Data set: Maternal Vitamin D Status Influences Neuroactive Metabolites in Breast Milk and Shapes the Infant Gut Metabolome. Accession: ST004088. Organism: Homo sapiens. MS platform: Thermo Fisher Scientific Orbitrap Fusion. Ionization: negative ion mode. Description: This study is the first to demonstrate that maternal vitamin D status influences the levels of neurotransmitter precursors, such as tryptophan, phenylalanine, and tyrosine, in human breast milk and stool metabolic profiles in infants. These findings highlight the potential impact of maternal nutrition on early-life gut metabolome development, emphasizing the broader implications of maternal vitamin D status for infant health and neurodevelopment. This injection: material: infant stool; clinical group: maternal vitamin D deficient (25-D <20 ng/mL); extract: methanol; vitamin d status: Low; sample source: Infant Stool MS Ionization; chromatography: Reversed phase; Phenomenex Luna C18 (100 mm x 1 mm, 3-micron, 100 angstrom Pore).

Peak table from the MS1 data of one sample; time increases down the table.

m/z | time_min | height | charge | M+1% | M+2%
453.7861 | 14.15 | 2.6e4 | - | - | -
334.8632 | 14.15 | 2.4e4 | - | - | -
321.8717 | 14.15 | 2.3e4 | - | - | -
308.8637 | 14.15 | 2.2e4 | - | - | -
231.9317 | 14.16 | 5.9e4 | - | - | -
203.9367 | 14.16 | 3.5e4 | - | - | -
208.0615 | 14.17 | 3.0e4 | - | - | -
414.1516 | 14.17 | 2.5e4 | 1 | 27 | -
130.0873 | 14.18 | 2.4e4 | - | - | -
144.0454 | 14.19 | 1.3e5 | - | - | -
117.9286 | 14.19 | 4.7e4 | - | - | -
448.2816 | 14.19 | 3.5e4 | 1 | 23 | -
275.9937 | 14.19 | 3.1e4 | - | - | -
141.0557 | 14.19 | 2.6e4 | - | - | -
332.9575 | 14.19 | 2.3e4 | - | - | -
268.0861 | 14.20 | 7.0e4 | - | - | -
203.0924 | 14.23 | 2.5e4 | - | - | -
299.1498 | 14.26 | 2.3e4 | 1 | 27 | -
409.2229 | 14.27 | 8.9e4 | - | - | -
183.0662 | 14.27 | 6.2e4 | - | - | -
332.2076 | 14.27 | 2.2e4 | 1 | 25 | -
631.2766 | 14.28 | 2.6e4 | 1 | 46 | 16
273.1246 | 14.29 | 2.4e4 | - | - | -
239.0489 | 14.30 | 3.0e4 | - | - | -
406.1981 | 14.33 | 3.2e4 | 1 | 33 | -
373.1071 | 14.33 | 2.8e4 | 1 | 19 | -
201.0882 | 14.33 | 2.1e4 | - | - | -
165.0193 | 14.33 | 7.4e4 | 1 | 12 | -
305.1505 | 14.33 | 6.9e4 | 1 | 17 | -
207.9311 | 14.34 | 1.0e5 | - | - | -
427.1794 | 14.34 | 7.4e4 | - | - | -
439.2700 | 14.34 | 3.9e4 | 1 | 29 | -
289.1041 | 14.37 | 5.0e4 | - | - | -
303.1349 | 14.37 | 4.0e4 | - | - | -
327.9884 | 14.38 | 4.0e4 | 1 | 11 | -
232.0285 | 14.38 | 2.7e4 | - | - | -
207.9311 | 14.39 | 1.1e5 | - | - | -
163.0401 | 14.39 | 6.3e4 | 1 | 12 | -
139.0764 | 14.39 | 4.6e4 | 1 | 10 | -
283.1299 | 14.39 | 2.9e4 | 1 | 14 | -
535.3754 | 14.39 | 2.1e4 | - | - | -
541.2823 | 14.39 | 2.0e4 | 1 | 30 | -
369.1412 | 14.43 | 7.4e4 | - | - | -
117.9286 | 14.43 | 4.8e4 | - | - | -
549.2569 | 14.43 | 3.3e4 | 1 | 27 | -
519.2461 | 14.43 | 2.3e4 | 1 | 33 | -
217.1081 | 14.44 | 6.7e4 | 1 | 11 | -
455.1684 | 14.44 | 2.6e4 | 1 | 24 | -
383.1531 | 14.45 | 1.2e5 | - | - | -
493.1464 | 14.45 | 7.0e4 | - | - | -
197.0932 | 14.46 | 2.2e4 | - | - | -
264.0878 | 14.46 | 3.6e4 | 1 | 20 | -
157.0506 | 14.46 | 2.6e4 | - | - | -
319.1296 | 14.48 | 1.4e5 | - | - | -
207.9311 | 14.48 | 1.0e5 | - | - | -
384.1564 | 14.48 | 3.0e4 | - | - | -
411.2386 | 14.48 | 2.2e4 | - | - | -
291.1813 | 14.49 | 9.0e4 | - | - | -
509.2692 | 14.49 | 6.8e4 | 1 | 33 | -
189.0768 | 14.49 | 6.6e4 | 1 | 10 | -
476.2613 | 14.49 | 2.7e4 | 1 | 23 | -
273.1821 | 14.49 | 2.0e4 | - | - | -
320.1330 | 14.50 | 2.3e4 | - | - | -
523.2545 | 14.51 | 3.6e4 | - | - | -
585.2714 | 14.52 | 3.9e4 | - | - | -
335.1610 | 14.52 | 2.5e4 | 1 | 18 | -
444.2601 | 14.52 | 2.3e4 | 1 | 27 | -
472.2374 | 14.53 | 2.7e4 | 1 | 33 | -
144.0666 | 14.55 | 6.3e4 | - | - | -
610.2725 | 14.55 | 3.5e4 | 1 | 29 | -
529.3383 | 14.55 | 2.1e4 | 1 | 30 | -
117.0192 | 14.56 | 6.6e4 | 1 | 6 | -
117.9286 | 14.56 | 4.7e4 | 1 | 9 | -
555.2442 | 14.56 | 2.1e4 | - | - | -
289.1656 | 14.57 | 4.6e4 | 1 | 20 | -
582.2599 | 14.57 | 2.3e4 | - | - | -
544.3394 | 14.58 | 8.0e4 | 1 | 37 | 6
283.1551 | 14.58 | 2.9e4 | 1 | 18 | -
186.0772 | 14.59 | 5.7e4 | - | - | -
485.2756 | 14.59 | 4.6e4 | - | - | -
366.2030 | 14.59 | 2.5e4 | - | - | -
165.0557 | 14.60 | 5.7e4 | - | - | -
142.0873 | 14.60 | 2.5e4 | - | - | -
425.2179 | 14.61 | 1.1e5 | 1 | 25 | -
423.2023 | 14.61 | 3.8e4 | - | - | -
426.1781 | 14.64 | 4.1e4 | - | - | -
303.0985 | 14.65 | 6.3e4 | 1 | 21 | -
193.0506 | 14.66 | 4.6e4 | - | - | -
303.1196 | 14.66 | 5.1e4 | - | - | -
145.0506 | 14.66 | 4.3e4 | - | - | -
147.0451 | 14.68 | 1.0e5 | - | - | -
273.1246 | 14.68 | 5.0e4 | - | - | -
255.1140 | 14.68 | 2.9e4 | - | - | -
359.1245 | 14.71 | 6.1e4 | 1 | 21 | -
231.1238 | 14.71 | 4.9e4 | - | - | -
229.1081 | 14.72 | 2.1e4 | - | - | -
309.9780 | 14.73 | 9.8e4 | 1 | 14 | -
119.0501 | 14.73 | 5.7e4 | 1 | 9 | -
264.9806 | 14.73 | 3.0e4 | - | - | -
289.1194 | 14.74 | 2.5e4 | - | - | -
